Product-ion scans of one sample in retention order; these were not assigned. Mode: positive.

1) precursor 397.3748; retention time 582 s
Mz=79.0222 | rel=8
Mz=81.0388 | rel=7
Mz=85.0680 | rel=7
Mz=109.0738 | rel=6
Mz=111.0908 | rel=6
Mz=121.0747 | rel=17
Mz=125.1119 | rel=6
Mz=135.0960 | rel=7
Mz=137.0363 | rel=7
Mz=137.1096 | rel=15
Mz=147.0945 | rel=11
Mz=165.1433 | rel=13
Mz=173.1128 | rel=11
Mz=179.1647 | rel=6
Mz=186.0965 | rel=6
Mz=189.1470 | rel=16
Mz=201.1482 | rel=11
Mz=205.1785 | rel=11
Mz=215.1617 | rel=6
Mz=217.1777 | rel=10
Mz=219.1961 | rel=6
Mz=231.1957 | rel=13
Mz=233.2139 | rel=9
Mz=237.0949 | rel=6
Mz=258.2159 | rel=11
Mz=265.0921 | rel=8
Mz=275.2724 | rel=6
Mz=397.3757 | rel=100

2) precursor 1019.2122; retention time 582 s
Mz=389.1704 | rel=6
Mz=412.3007 | rel=5
Mz=569.2440 | rel=5
Mz=654.5357 | rel=6
Mz=685.3430 | rel=4
Mz=693.5333 | rel=3
Mz=713.5660 | rel=6
Mz=755.7033 | rel=3
Mz=963.8062 | rel=3
Mz=999.6207 | rel=5
Mz=1009.9409 | rel=5
Mz=1014.4186 | rel=5
Mz=1015.2864 | rel=4
Mz=1016.2051 | rel=4
Mz=1016.7186 | rel=5
Mz=1017.1686 | rel=4
Mz=1017.7104 | rel=5
Mz=1019.2117 | rel=100

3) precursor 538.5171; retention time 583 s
Mz=81.0423 | rel=2
Mz=236.2285 | rel=2
Mz=252.2573 | rel=7
Mz=264.2558 | rel=100
Mz=265.2594 | rel=21
Mz=268.2465 | rel=2
Mz=278.2714 | rel=3
Mz=279.2718 | rel=2
Mz=282.2657 | rel=14
Mz=283.2705 | rel=4
Mz=313.2607 | rel=2
Mz=490.5002 | rel=2
Mz=502.4995 | rel=8
Mz=503.4918 | rel=2
Mz=520.5045 | rel=52
Mz=521.5124 | rel=21
Mz=522.5157 | rel=5
Mz=538.5221 | rel=10

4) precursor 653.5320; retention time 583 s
Mz=107.0597 | rel=2
Mz=109.0741 | rel=2
Mz=145.0780 | rel=5
Mz=147.0950 | rel=2
Mz=159.0954 | rel=2
Mz=173.1097 | rel=2
Mz=201.1423 | rel=2
Mz=209.1161 | rel=1
Mz=215.1635 | rel=1
Mz=237.0977 | rel=1
Mz=245.1351 | rel=4
Mz=251.2181 | rel=2
Mz=275.1459 | rel=1
Mz=308.2474 | rel=2
Mz=309.2211 | rel=2
Mz=309.2538 | rel=7
Mz=326.2667 | rel=1
Mz=337.2415 | rel=4
Mz=353.2558 | rel=2
Mz=355.2537 | rel=20
Mz=356.2587 | rel=6
Mz=357.2736 | rel=1
Mz=373.2633 | rel=4
Mz=439.3659 | rel=2
Mz=637.5139 | rel=3
Mz=650.5560 | rel=2
Mz=651.4940 | rel=5
Mz=653.5328 | rel=100

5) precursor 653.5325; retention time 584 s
Mz=106.0229 | rel=1
Mz=123.0521 | rel=1
Mz=171.0996 | rel=1
Mz=173.1132 | rel=1
Mz=199.1368 | rel=1
Mz=227.1600 | rel=1
Mz=309.2472 | rel=2
Mz=337.2433 | rel=1
Mz=353.2574 | rel=4
Mz=355.2577 | rel=3
Mz=356.2636 | rel=1
Mz=367.2063 | rel=1
Mz=373.2716 | rel=1
Mz=395.1581 | rel=1
Mz=499.3880 | rel=1
Mz=544.5471 | rel=1
Mz=561.4918 | rel=1
Mz=635.5652 | rel=1
Mz=637.5122 | rel=1
Mz=638.5296 | rel=1
Mz=639.5384 | rel=1
Mz=650.5350 | rel=1
Mz=651.3260 | rel=1
Mz=651.3633 | rel=1
Mz=651.4905 | rel=4
Mz=653.5320 | rel=100

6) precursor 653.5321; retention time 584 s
Mz=145.0387 | rel=1
Mz=251.2310 | rel=1
Mz=275.1489 | rel=1
Mz=308.2473 | rel=1
Mz=309.2475 | rel=1
Mz=323.2587 | rel=1
Mz=337.2468 | rel=1
Mz=346.2401 | rel=1
Mz=353.2575 | rel=2
Mz=355.2552 | rel=2
Mz=357.2745 | rel=1
Mz=373.2683 | rel=1
Mz=637.5198 | rel=1
Mz=650.5436 | rel=1
Mz=651.3322 | rel=1
Mz=651.4971 | rel=4
Mz=653.5323 | rel=100

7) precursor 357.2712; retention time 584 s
Mz=83.0566 | rel=3
Mz=95.0561 | rel=4
Mz=107.0576 | rel=7
Mz=119.0592 | rel=7
Mz=121.0731 | rel=6
Mz=133.0751 | rel=5
Mz=135.0931 | rel=14
Mz=145.0786 | rel=5
Mz=147.0941 | rel=11
Mz=148.0947 | rel=3
Mz=161.1092 | rel=5
Mz=181.1018 | rel=3
Mz=185.1369 | rel=3
Mz=189.1441 | rel=4
Mz=195.1215 | rel=4
Mz=201.1444 | rel=5
Mz=215.1706 | rel=6
Mz=216.1680 | rel=6
Mz=243.1927 | rel=3
Mz=247.1526 | rel=4
Mz=250.1674 | rel=3
Mz=261.1698 | rel=11
Mz=262.1744 | rel=4
Mz=301.2092 | rel=3
Mz=355.0121 | rel=4
Mz=355.1655 | rel=6
Mz=355.2494 | rel=8
Mz=357.2696 | rel=100

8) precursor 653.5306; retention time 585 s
Mz=185.1134 | rel=1
Mz=275.1501 | rel=1
Mz=308.2469 | rel=1
Mz=323.2473 | rel=1
Mz=346.2391 | rel=1
Mz=353.2569 | rel=2
Mz=355.2550 | rel=1
Mz=637.5051 | rel=1
Mz=651.3337 | rel=1
Mz=651.4962 | rel=3
Mz=653.5300 | rel=100

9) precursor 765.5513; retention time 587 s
Mz=82.9143 | rel=2
Mz=101.0312 | rel=2
Mz=107.9399 | rel=3
Mz=166.0380 | rel=2
Mz=211.0763 | rel=2
Mz=249.1079 | rel=2
Mz=321.2258 | rel=2
Mz=347.2079 | rel=2
Mz=379.1999 | rel=2
Mz=403.1959 | rel=2
Mz=465.3678 | rel=3
Mz=466.3640 | rel=2
Mz=481.3605 | rel=6
Mz=482.3636 | rel=2
Mz=507.8878 | rel=2
Mz=535.2999 | rel=2
Mz=629.4431 | rel=2
Mz=701.5065 | rel=3
Mz=702.5081 | rel=3
Mz=719.5270 | rel=2
Mz=761.5448 | rel=3
Mz=761.8794 | rel=2
Mz=762.2473 | rel=3
Mz=762.5820 | rel=5
Mz=763.2541 | rel=3
Mz=763.4619 | rel=2
Mz=763.5972 | rel=17
Mz=765.5539 | rel=100

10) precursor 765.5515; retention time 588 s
Mz=138.0485 | rel=3
Mz=194.9749 | rel=4
Mz=279.1745 | rel=3
Mz=280.1106 | rel=3
Mz=345.2553 | rel=2
Mz=348.7267 | rel=4
Mz=371.8366 | rel=2
Mz=383.1981 | rel=3
Mz=385.7352 | rel=3
Mz=420.2497 | rel=4
Mz=468.3300 | rel=3
Mz=634.4545 | rel=2
Mz=639.5015 | rel=5
Mz=653.5382 | rel=5
Mz=701.4982 | rel=4
Mz=702.4955 | rel=3
Mz=746.5903 | rel=3
Mz=761.5954 | rel=3
Mz=762.4777 | rel=4
Mz=762.5543 | rel=4
Mz=762.5950 | rel=6
Mz=762.7372 | rel=4
Mz=763.2498 | rel=4
Mz=763.3975 | rel=3
Mz=763.5030 | rel=4
Mz=763.5925 | rel=20
Mz=763.7209 | rel=3
Mz=765.5505 | rel=100

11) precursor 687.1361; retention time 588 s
Mz=123.0159 | rel=5
Mz=181.0649 | rel=5
Mz=255.1942 | rel=4
Mz=298.1572 | rel=4
Mz=329.1379 | rel=6
Mz=338.1246 | rel=4
Mz=360.2057 | rel=4
Mz=377.1743 | rel=7
Mz=383.1939 | rel=6
Mz=385.3013 | rel=4
Mz=403.2834 | rel=5
Mz=414.2921 | rel=6
Mz=424.2495 | rel=4
Mz=435.2696 | rel=4
Mz=467.3078 | rel=5
Mz=650.4738 | rel=6
Mz=653.4773 | rel=4
Mz=655.4727 | rel=4
Mz=667.5605 | rel=4
Mz=683.4476 | rel=4
Mz=683.5681 | rel=6
Mz=683.6000 | rel=6
Mz=684.5578 | rel=18
Mz=685.3760 | rel=5
Mz=685.4453 | rel=34
Mz=685.5399 | rel=57
Mz=687.1329 | rel=100

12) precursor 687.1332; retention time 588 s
Mz=96.8932 | rel=7
Mz=119.0592 | rel=7
Mz=122.0826 | rel=5
Mz=161.1156 | rel=6
Mz=213.0665 | rel=6
Mz=253.0865 | rel=7
Mz=295.1376 | rel=7
Mz=297.1664 | rel=9
Mz=305.8639 | rel=10
Mz=329.1468 | rel=5
Mz=355.3018 | rel=6
Mz=378.2642 | rel=7
Mz=385.2986 | rel=7
Mz=437.2531 | rel=6
Mz=447.2823 | rel=6
Mz=450.3157 | rel=6
Mz=461.3595 | rel=6
Mz=546.4879 | rel=6
Mz=649.4760 | rel=6
Mz=668.5559 | rel=6
Mz=683.3235 | rel=6
Mz=683.5135 | rel=10
Mz=683.5706 | rel=6
Mz=684.6035 | rel=7
Mz=685.3299 | rel=17
Mz=685.4376 | rel=29
Mz=685.5403 | rel=45
Mz=687.1358 | rel=100

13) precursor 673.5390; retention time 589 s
Mz=137.0334 | rel=7
Mz=151.0499 | rel=6
Mz=161.1150 | rel=6
Mz=167.9553 | rel=5
Mz=261.2542 | rel=6
Mz=323.2622 | rel=7
Mz=341.1450 | rel=9
Mz=348.2335 | rel=5
Mz=414.3000 | rel=6
Mz=416.3159 | rel=8
Mz=417.3113 | rel=7
Mz=507.8587 | rel=6
Mz=563.4301 | rel=5
Mz=590.4756 | rel=8
Mz=606.5381 | rel=15
Mz=607.5410 | rel=5
Mz=621.4376 | rel=5
Mz=633.4909 | rel=7
Mz=654.5532 | rel=5
Mz=670.4224 | rel=10
Mz=670.5038 | rel=12
Mz=670.5670 | rel=5
Mz=671.3388 | rel=6
Mz=671.3816 | rel=14
Mz=671.4526 | rel=14
Mz=671.5309 | rel=41
Mz=671.6050 | rel=10
Mz=673.5389 | rel=100

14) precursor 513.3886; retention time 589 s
Mz=123.0163 | rel=9
Mz=124.9930 | rel=5
Mz=147.0180 | rel=25
Mz=148.0154 | rel=4
Mz=161.0333 | rel=5
Mz=165.0265 | rel=4
Mz=193.0605 | rel=6
Mz=197.0607 | rel=8
Mz=209.0633 | rel=6
Mz=223.0249 | rel=4
Mz=225.0467 | rel=4
Mz=252.0878 | rel=4
Mz=255.1446 | rel=4
Mz=256.2466 | rel=4
Mz=269.0924 | rel=4
Mz=277.1332 | rel=5
Mz=302.0907 | rel=4
Mz=341.1909 | rel=4
Mz=367.2103 | rel=4
Mz=381.1408 | rel=4
Mz=393.1810 | rel=5
Mz=409.2141 | rel=6
Mz=464.4282 | rel=4
Mz=499.4091 | rel=4
Mz=510.2990 | rel=9
Mz=511.2504 | rel=14
Mz=511.3778 | rel=7
Mz=513.3875 | rel=100

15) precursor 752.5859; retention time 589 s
Mz=131.0625 | rel=5
Mz=143.0645 | rel=5
Mz=161.0783 | rel=7
Mz=171.1004 | rel=7
Mz=173.1095 | rel=7
Mz=178.1016 | rel=9
Mz=253.1780 | rel=7
Mz=255.1972 | rel=6
Mz=395.3041 | rel=8
Mz=412.3134 | rel=5
Mz=535.4526 | rel=6
Mz=582.4602 | rel=6
Mz=645.5143 | rel=7
Mz=674.5561 | rel=16
Mz=692.5616 | rel=32
Mz=693.5619 | rel=32
Mz=694.5609 | rel=6
Mz=734.5435 | rel=6
Mz=734.5963 | rel=6
Mz=736.5910 | rel=10
Mz=737.4915 | rel=6
Mz=749.5696 | rel=15
Mz=750.1775 | rel=16
Mz=750.4154 | rel=8
Mz=750.5114 | rel=23
Mz=750.6053 | rel=9
Mz=750.8444 | rel=21
Mz=752.5869 | rel=100

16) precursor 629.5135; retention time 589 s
Mz=90.9532 | rel=5
Mz=149.1123 | rel=4
Mz=193.0654 | rel=4
Mz=197.0721 | rel=5
Mz=227.1272 | rel=4
Mz=235.1141 | rel=8
Mz=251.1152 | rel=4
Mz=253.0977 | rel=7
Mz=263.2249 | rel=5
Mz=267.1140 | rel=5
Mz=277.1589 | rel=4
Mz=295.1029 | rel=4
Mz=307.1837 | rel=5
Mz=321.2298 | rel=7
Mz=323.1431 | rel=4
Mz=347.2581 | rel=5
Mz=425.2218 | rel=4
Mz=431.3760 | rel=4
Mz=441.2348 | rel=5
Mz=560.4980 | rel=10
Mz=586.4890 | rel=6
Mz=626.4777 | rel=5
Mz=626.5532 | rel=6
Mz=627.1705 | rel=4
Mz=627.2999 | rel=9
Mz=627.3579 | rel=5
Mz=627.4942 | rel=27
Mz=629.5123 | rel=100

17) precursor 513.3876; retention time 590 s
Mz=112.0590 | rel=3
Mz=123.0160 | rel=7
Mz=124.0300 | rel=4
Mz=124.0623 | rel=2
Mz=137.0708 | rel=3
Mz=141.0668 | rel=2
Mz=147.0177 | rel=26
Mz=161.0319 | rel=4
Mz=162.1169 | rel=3
Mz=181.0632 | rel=6
Mz=190.1018 | rel=3
Mz=203.0886 | rel=2
Mz=210.0646 | rel=2
Mz=233.1065 | rel=3
Mz=237.0975 | rel=4
Mz=238.1375 | rel=3
Mz=251.1136 | rel=3
Mz=263.1138 | rel=3
Mz=267.1035 | rel=4
Mz=283.1073 | rel=3
Mz=311.1450 | rel=3
Mz=453.2585 | rel=2
Mz=455.1849 | rel=3
Mz=475.4042 | rel=2
Mz=510.2677 | rel=4
Mz=511.2450 | rel=10
Mz=511.2803 | rel=8
Mz=513.3857 | rel=100

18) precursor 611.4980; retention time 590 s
Mz=127.1207 | rel=6
Mz=133.0734 | rel=6
Mz=151.0944 | rel=7
Mz=153.0016 | rel=9
Mz=166.0437 | rel=6
Mz=179.0493 | rel=9
Mz=194.0713 | rel=6
Mz=207.0851 | rel=8
Mz=211.0751 | rel=9
Mz=251.1145 | rel=7
Mz=279.1456 | rel=6
Mz=294.1245 | rel=6
Mz=299.1849 | rel=7
Mz=307.2170 | rel=7
Mz=321.1316 | rel=11
Mz=335.1768 | rel=6
Mz=335.2947 | rel=8
Mz=365.1748 | rel=6
Mz=420.2036 | rel=6
Mz=441.8133 | rel=7
Mz=458.3587 | rel=8
Mz=463.2623 | rel=6
Mz=564.3685 | rel=7
Mz=608.3091 | rel=10
Mz=608.4818 | rel=43
Mz=609.3316 | rel=25
Mz=609.4852 | rel=99
Mz=611.5059 | rel=100

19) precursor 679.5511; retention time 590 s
Mz=101.0660 | rel=5
Mz=117.0677 | rel=5
Mz=147.0968 | rel=6
Mz=157.0833 | rel=6
Mz=193.0681 | rel=4
Mz=221.0784 | rel=4
Mz=247.8081 | rel=4
Mz=267.1081 | rel=4
Mz=267.1649 | rel=8
Mz=279.0966 | rel=5
Mz=351.2178 | rel=4
Mz=367.8900 | rel=4
Mz=389.2459 | rel=4
Mz=399.3237 | rel=4
Mz=417.2635 | rel=5
Mz=417.4391 | rel=4
Mz=435.2749 | rel=5
Mz=479.3393 | rel=4
Mz=496.3317 | rel=7
Mz=513.3890 | rel=4
Mz=590.4944 | rel=5
Mz=591.4828 | rel=4
Mz=676.4677 | rel=7
Mz=676.5452 | rel=12
Mz=676.6185 | rel=5
Mz=677.4189 | rel=12
Mz=677.5079 | rel=68
Mz=679.5491 | rel=100

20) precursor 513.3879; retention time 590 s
Mz=109.0747 | rel=2
Mz=113.0440 | rel=2
Mz=125.0360 | rel=2
Mz=139.0590 | rel=2
Mz=147.0164 | rel=29
Mz=185.0586 | rel=2
Mz=197.0576 | rel=3
Mz=205.0279 | rel=2
Mz=206.7589 | rel=2
Mz=209.0613 | rel=2
Mz=211.0762 | rel=2
Mz=217.0864 | rel=2
Mz=233.1040 | rel=2
Mz=237.0144 | rel=2
Mz=267.1032 | rel=2
Mz=291.1840 | rel=2
Mz=307.1404 | rel=4
Mz=369.1314 | rel=2
Mz=398.1927 | rel=2
Mz=436.2702 | rel=2
Mz=455.2852 | rel=2
Mz=493.4691 | rel=2
Mz=510.2386 | rel=3
Mz=511.0174 | rel=2
Mz=511.2096 | rel=2
Mz=511.2565 | rel=7
Mz=511.3302 | rel=2
Mz=513.3871 | rel=100

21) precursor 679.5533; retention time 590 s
Mz=115.0466 | rel=5
Mz=177.1461 | rel=3
Mz=195.1963 | rel=3
Mz=209.0687 | rel=4
Mz=237.1247 | rel=4
Mz=293.1242 | rel=3
Mz=311.1970 | rel=4
Mz=339.2335 | rel=4
Mz=348.2430 | rel=4
Mz=349.1877 | rel=4
Mz=364.2442 | rel=4
Mz=435.2827 | rel=6
Mz=438.7779 | rel=6
Mz=447.2843 | rel=4
Mz=479.3395 | rel=4
Mz=480.3549 | rel=6
Mz=496.3238 | rel=3
Mz=504.6572 | rel=6
Mz=513.3909 | rel=5
Mz=554.3649 | rel=4
Mz=572.4627 | rel=5
Mz=602.4956 | rel=4
Mz=664.5804 | rel=3
Mz=676.4581 | rel=8
Mz=676.5254 | rel=6
Mz=677.3810 | rel=4
Mz=677.5059 | rel=43
Mz=679.5447 | rel=100

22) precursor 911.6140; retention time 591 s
Mz=147.0962 | rel=6
Mz=177.9994 | rel=4
Mz=229.0709 | rel=5
Mz=247.1541 | rel=6
Mz=249.0985 | rel=4
Mz=279.1457 | rel=6
Mz=293.1406 | rel=4
Mz=307.2493 | rel=5
Mz=342.2838 | rel=5
Mz=424.1892 | rel=5
Mz=429.2083 | rel=5
Mz=468.2996 | rel=5
Mz=469.1882 | rel=5
Mz=499.2673 | rel=6
Mz=504.1367 | rel=5
Mz=583.3812 | rel=5
Mz=703.5295 | rel=5
Mz=708.4498 | rel=5
Mz=749.5569 | rel=19
Mz=750.5543 | rel=7
Mz=907.5021 | rel=7
Mz=907.6104 | rel=7
Mz=907.8713 | rel=5
Mz=908.9166 | rel=7
Mz=909.5434 | rel=6
Mz=909.6050 | rel=7
Mz=909.6772 | rel=7
Mz=911.6136 | rel=100

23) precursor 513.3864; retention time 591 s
Mz=123.0174 | rel=2
Mz=133.0074 | rel=1
Mz=137.0314 | rel=2
Mz=145.0395 | rel=1
Mz=147.0171 | rel=27
Mz=148.0185 | rel=3
Mz=163.0504 | rel=2
Mz=169.0283 | rel=1
Mz=175.1242 | rel=1
Mz=181.0612 | rel=1
Mz=183.0487 | rel=1
Mz=207.1184 | rel=2
Mz=209.0612 | rel=1
Mz=255.1117 | rel=1
Mz=267.1091 | rel=2
Mz=268.1078 | rel=2
Mz=271.1129 | rel=1
Mz=293.1644 | rel=1
Mz=347.1804 | rel=2
Mz=409.1490 | rel=1
Mz=411.3150 | rel=7
Mz=413.2237 | rel=1
Mz=510.2654 | rel=2
Mz=511.2449 | rel=7
Mz=511.3464 | rel=2
Mz=511.3803 | rel=1
Mz=511.4502 | rel=1
Mz=513.3873 | rel=100

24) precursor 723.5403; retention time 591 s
Mz=97.0413 | rel=4
Mz=221.1447 | rel=5
Mz=237.0878 | rel=4
Mz=268.2931 | rel=3
Mz=283.2469 | rel=5
Mz=311.1925 | rel=4
Mz=323.2511 | rel=4
Mz=357.1379 | rel=3
Mz=416.3096 | rel=9
Mz=437.2337 | rel=5
Mz=443.2175 | rel=4
Mz=453.3943 | rel=4
Mz=514.4307 | rel=4
Mz=653.5452 | rel=4
Mz=654.5223 | rel=4
Mz=667.5224 | rel=4
Mz=668.5615 | rel=5
Mz=685.4467 | rel=8
Mz=685.4894 | rel=4
Mz=688.4835 | rel=4
Mz=689.5092 | rel=4
Mz=720.4612 | rel=5
Mz=720.8144 | rel=6
Mz=720.8779 | rel=5
Mz=721.3700 | rel=10
Mz=721.5800 | rel=15
Mz=721.8911 | rel=5
Mz=723.5411 | rel=100

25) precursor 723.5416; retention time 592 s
Mz=84.0508 | rel=6
Mz=121.0412 | rel=6
Mz=140.0512 | rel=6
Mz=173.1150 | rel=6
Mz=177.0748 | rel=6
Mz=181.0650 | rel=11
Mz=183.0441 | rel=9
Mz=251.1094 | rel=8
Mz=260.1451 | rel=6
Mz=263.1138 | rel=6
Mz=293.1326 | rel=6
Mz=351.1365 | rel=6
Mz=413.2800 | rel=6
Mz=416.3306 | rel=6
Mz=495.3285 | rel=9
Mz=619.5053 | rel=11
Mz=621.4183 | rel=6
Mz=666.5535 | rel=11
Mz=685.4382 | rel=10
Mz=686.4395 | rel=7
Mz=702.6158 | rel=6
Mz=719.2222 | rel=6
Mz=721.1616 | rel=15
Mz=721.5086 | rel=28
Mz=721.5793 | rel=19
Mz=721.6210 | rel=12
Mz=721.8340 | rel=9
Mz=723.5375 | rel=100

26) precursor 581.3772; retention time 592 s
Mz=81.0407 | rel=9
Mz=121.0787 | rel=7
Mz=159.0919 | rel=8
Mz=165.0354 | rel=8
Mz=171.0927 | rel=7
Mz=223.0469 | rel=8
Mz=247.1550 | rel=8
Mz=250.0907 | rel=9
Mz=251.1294 | rel=10
Mz=253.1403 | rel=8
Mz=299.1887 | rel=9
Mz=310.1752 | rel=7
Mz=326.2516 | rel=8
Mz=513.3857 | rel=100
Mz=514.3898 | rel=24
Mz=527.2056 | rel=8
Mz=561.5008 | rel=7
Mz=561.5436 | rel=8
Mz=566.4764 | rel=9
Mz=566.5474 | rel=19
Mz=578.2983 | rel=15
Mz=578.5325 | rel=9
Mz=578.6570 | rel=11
Mz=579.2677 | rel=16
Mz=579.3230 | rel=11
Mz=579.3506 | rel=14
Mz=579.6572 | rel=11
Mz=581.3766 | rel=36

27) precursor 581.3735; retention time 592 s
Mz=108.0575 | rel=4
Mz=123.0169 | rel=7
Mz=147.0159 | rel=22
Mz=177.0659 | rel=7
Mz=181.0689 | rel=5
Mz=193.0673 | rel=4
Mz=209.0642 | rel=5
Mz=210.0699 | rel=4
Mz=221.1067 | rel=6
Mz=281.0823 | rel=5
Mz=298.2964 | rel=8
Mz=326.2538 | rel=6
Mz=342.2952 | rel=5
Mz=343.2532 | rel=4
Mz=513.3845 | rel=100
Mz=514.3909 | rel=29
Mz=515.3925 | rel=5
Mz=516.3972 | rel=5
Mz=519.2510 | rel=8
Mz=560.5247 | rel=6
Mz=567.5065 | rel=6
Mz=578.4531 | rel=5
Mz=578.4993 | rel=6
Mz=578.5807 | rel=6
Mz=578.6575 | rel=9
Mz=579.3090 | rel=14
Mz=579.6537 | rel=5
Mz=581.3713 | rel=16

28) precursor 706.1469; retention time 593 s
Mz=209.0623 | rel=18
Mz=253.0872 | rel=18
Mz=273.1015 | rel=16
Mz=277.0891 | rel=21
Mz=282.2574 | rel=14
Mz=289.0988 | rel=19
Mz=319.1563 | rel=20
Mz=355.0864 | rel=14
Mz=385.3528 | rel=15
Mz=403.1897 | rel=18
Mz=420.3423 | rel=15
Mz=444.2799 | rel=19
Mz=638.5160 | rel=16
Mz=639.4966 | rel=96
Mz=639.5363 | rel=53
Mz=640.4982 | rel=47
Mz=641.4988 | rel=16
Mz=649.5159 | rel=14
Mz=652.5389 | rel=20
Mz=683.4440 | rel=15
Mz=702.4891 | rel=34
Mz=703.4430 | rel=33
Mz=703.5385 | rel=57
Mz=703.7181 | rel=26
Mz=704.2078 | rel=13
Mz=704.4210 | rel=23
Mz=704.5475 | rel=30
Mz=706.1458 | rel=100

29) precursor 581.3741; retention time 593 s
Mz=123.0132 | rel=5
Mz=132.9994 | rel=11
Mz=134.0013 | rel=5
Mz=147.0174 | rel=25
Mz=175.0880 | rel=7
Mz=178.0776 | rel=5
Mz=185.9829 | rel=6
Mz=193.0668 | rel=7
Mz=201.0585 | rel=5
Mz=210.0724 | rel=5
Mz=223.0776 | rel=5
Mz=249.0954 | rel=6
Mz=263.1057 | rel=5
Mz=269.1222 | rel=6
Mz=279.1082 | rel=5
Mz=288.0682 | rel=5
Mz=301.2003 | rel=5
Mz=306.1626 | rel=6
Mz=307.1075 | rel=7
Mz=513.3867 | rel=100
Mz=514.3884 | rel=30
Mz=560.5213 | rel=5
Mz=578.5070 | rel=12
Mz=578.6530 | rel=8
Mz=579.3284 | rel=15
Mz=579.4286 | rel=7
Mz=579.6704 | rel=8
Mz=581.3747 | rel=36

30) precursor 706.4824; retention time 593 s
Mz=101.0686 | rel=12
Mz=110.0322 | rel=9
Mz=148.0962 | rel=9
Mz=161.1095 | rel=10
Mz=177.0700 | rel=7
Mz=181.0601 | rel=14
Mz=189.0323 | rel=6
Mz=193.0714 | rel=6
Mz=215.1054 | rel=6
Mz=223.0779 | rel=8
Mz=267.1079 | rel=9
Mz=345.2424 | rel=6
Mz=377.1467 | rel=6
Mz=417.2343 | rel=6
Mz=515.3847 | rel=10
Mz=525.8794 | rel=6
Mz=549.0167 | rel=8
Mz=639.4975 | rel=31
Mz=640.5042 | rel=7
Mz=648.7734 | rel=6
Mz=672.4215 | rel=6
Mz=703.5051 | rel=15
Mz=703.5759 | rel=9
Mz=704.3329 | rel=6
Mz=704.3712 | rel=9
Mz=704.4475 | rel=6
Mz=704.5735 | rel=6
Mz=706.4815 | rel=100

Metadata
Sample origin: Homo sapiens
Acquired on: maXis
This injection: material: feces on swab; treatment: storage in 95% ethanol
Project: 20200205 FecalKit LCMS Evaluation
